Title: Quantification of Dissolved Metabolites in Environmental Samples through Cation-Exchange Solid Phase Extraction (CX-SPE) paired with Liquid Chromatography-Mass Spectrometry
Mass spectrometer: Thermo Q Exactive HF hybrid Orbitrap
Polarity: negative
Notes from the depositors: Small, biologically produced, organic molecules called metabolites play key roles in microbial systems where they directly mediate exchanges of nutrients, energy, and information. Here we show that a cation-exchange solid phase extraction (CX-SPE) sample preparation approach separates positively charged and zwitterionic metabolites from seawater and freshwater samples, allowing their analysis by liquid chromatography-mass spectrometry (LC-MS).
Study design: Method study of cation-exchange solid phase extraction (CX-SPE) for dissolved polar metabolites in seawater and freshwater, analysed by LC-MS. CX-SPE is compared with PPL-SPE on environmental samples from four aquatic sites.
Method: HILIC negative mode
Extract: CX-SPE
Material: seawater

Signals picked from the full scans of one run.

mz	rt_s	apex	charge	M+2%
274.040	129	9.4e4	-	-
336.403	129	9.2e4	-	-
235.061	129	9.1e4	-	-
266.067	129	8.2e4	-	-
160.076	129	7.6e4	-	-
121.065	129	6.7e4	-	-
336.390	129	6.5e4	-	-
181.086	129	6.3e4	-	-
265.148	129	5.5e4	-	-
182.082	129	5.2e4	-	-
237.089	129	4.5e4	-	-
173.046	130	1.7e5	-	-
227.536	130	1.2e5	-	-
137.060	130	8.3e4	-	-
210.041	130	7.1e4	-	-
203.002	130	6.7e4	-	-
124.003	130	6.3e4	-	-
82.960	130	5.0e4	-	-
185.645	130	5.0e4	-	-
184.340	130	4.5e4	-	-
151.039	131	2.6e5	-	-
120.045	131	1.5e5	-	-
98.955	131	1.0e5	-	-
186.078	131	2.9e5	-	-
93.008	131	2.4e5	-	-
187.061	131	2.0e5	-	-
119.060	131	1.8e5	-	-
89.013	131	1.7e5	-	-
151.092	131	1.6e5	-	-
110.024	131	1.4e5	-	-
200.094	131	1.3e5	-	-
158.046	131	1.1e5	-	-
156.056	131	1.0e5	-	-
110.043	131	9.6e4	-	-
211.007	131	9.4e4	-	-
158.072	131	9.1e4	-	-
133.059	131	8.8e4	-	-
100.960	131	7.6e4	-	-
132.004	131	7.2e4	-	-
115.029	131	6.9e4	-	-
